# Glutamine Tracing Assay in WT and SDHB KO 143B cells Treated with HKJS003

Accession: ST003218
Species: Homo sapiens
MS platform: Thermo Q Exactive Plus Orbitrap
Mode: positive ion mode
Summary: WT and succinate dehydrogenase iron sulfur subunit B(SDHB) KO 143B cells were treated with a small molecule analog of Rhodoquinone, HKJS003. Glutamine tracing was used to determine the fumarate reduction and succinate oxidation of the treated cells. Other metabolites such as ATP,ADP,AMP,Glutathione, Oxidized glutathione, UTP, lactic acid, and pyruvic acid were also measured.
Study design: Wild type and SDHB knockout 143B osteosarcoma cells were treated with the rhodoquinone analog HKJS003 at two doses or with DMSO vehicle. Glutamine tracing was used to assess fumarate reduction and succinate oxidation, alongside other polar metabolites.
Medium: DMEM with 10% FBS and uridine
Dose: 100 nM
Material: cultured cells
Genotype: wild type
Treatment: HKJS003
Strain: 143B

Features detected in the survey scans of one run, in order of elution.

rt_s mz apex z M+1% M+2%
510 133.080 9.8e4 - - -
510 140.107 9.6e4 - - -
510 350.326 9.1e4 - - -
510 140.082 7.5e4 - - -
510 209.154 5.5e4 - - -
511 337.085 2.3e5 - - -
511 93.045 2.1e5 - - -
511 357.072 2.0e5 - - -
511 329.193 1.5e5 - - -
511 156.991 1.3e5 - - -
511 120.045 1.2e5 - - -
511 347.044 1.2e5 - - -
511 206.067 1.1e5 - - -
511 124.041 1.1e5 - - -
511 181.122 8.1e4 - - -
511 428.276 7.1e4 - - -
511 338.182 5.8e4 - - -
513 146.981 2.1e5 - - -
513 114.111 2.0e5 - - -
513 642.174 1.7e5 - - -
513 758.222 1.3e5 - - -
513 664.155 1.1e5 - - -
513 288.075 9.2e4 - - -
513 73.085 8.2e4 - - -
513 126.092 8.2e4 - - -
513 166.065 7.4e4 - - -
513 284.197 6.3e4 - - -
514 131.047 5.4e5 - - -
514 648.188 1.6e5 - - -
514 72.045 9.9e4 - - -
516 150.067 3.7e5 - - -
516 333.083 1.6e5 - - -
516 128.071 1.5e5 - - -
516 615.175 1.4e5 - - -
516 225.131 1.3e5 - - -
516 249.072 1.0e5 - - -
516 276.156 1.0e5 - - -
516 184.170 9.7e4 - - -
516 114.128 8.1e4 - - -
516 141.102 7.2e4 - - -
516 140.986 6.5e4 - - -
517 144.982 5.2e5 - - -
517 626.206 5.1e5 1 42 -
517 621.190 5.0e5 1 48 -
517 352.061 5.0e5 - - -
517 625.209 3.8e5 - - -
517 100.022 3.7e5 - - -
517 86.061 3.6e5 - - -
517 238.076 3.4e5 - - -
517 76.040 3.2e5 - - -
517 101.060 2.6e5 - - -
517 76.022 2.5e5 - - -
517 157.170 2.4e5 - - -
517 334.087 2.4e5 - - -
517 159.157 2.0e5 - - -
517 125.108 1.5e5 - - -
517 172.116 1.4e5 - - -
517 156.084 1.4e5 - - -
517 296.082 1.3e5 - - -
517 616.174 1.3e5 - - -
517 180.046 1.1e5 - - -
517 89.108 9.3e4 - - -
517 77.022 7.9e4 - - -
518 620.192 5.5e5 - - -
518 311.084 3.2e5 - - -
518 87.045 2.8e5 - - -
518 107.047 2.7e5 - - -
518 311.094 2.7e5 - - -
518 233.059 2.3e5 - - -
518 242.077 2.1e5 - - -
518 239.073 2.0e5 - - -
518 643.172 1.8e5 - - -
518 133.053 1.8e5 - - -
518 338.083 1.7e5 - - -
518 525.194 1.7e5 - - -
518 156.138 1.2e5 - - -
518 190.108 1.1e5 - - -
518 78.276 1.1e5 - - -
518 125.082 1.0e5 - - -
518 112.051 5.3e4 - - -
520 162.022 3.7e5 - - -
520 136.077 3.1e5 - - -
520 137.070 3.0e5 - - -
520 524.196 2.0e5 - - -
520 252.108 1.7e5 - - -
520 88.022 1.5e5 - - -
520 519.179 1.5e5 - - -
520 99.092 1.2e5 - - -
520 76.020 1.0e5 - - -
520 279.093 7.9e4 - - -
521 74.095 1.4e5 - - -
523 104.062 4.7e5 - - -
523 198.053 4.2e5 - - -
523 105.065 3.7e5 - - -
523 403.133 3.0e5 - - -
523 333.177 2.8e5 - - -
523 177.077 1.9e5 - - -
523 175.090 1.6e5 - - -
523 127.087 1.6e5 - - -
523 110.060 1.4e5 - - -
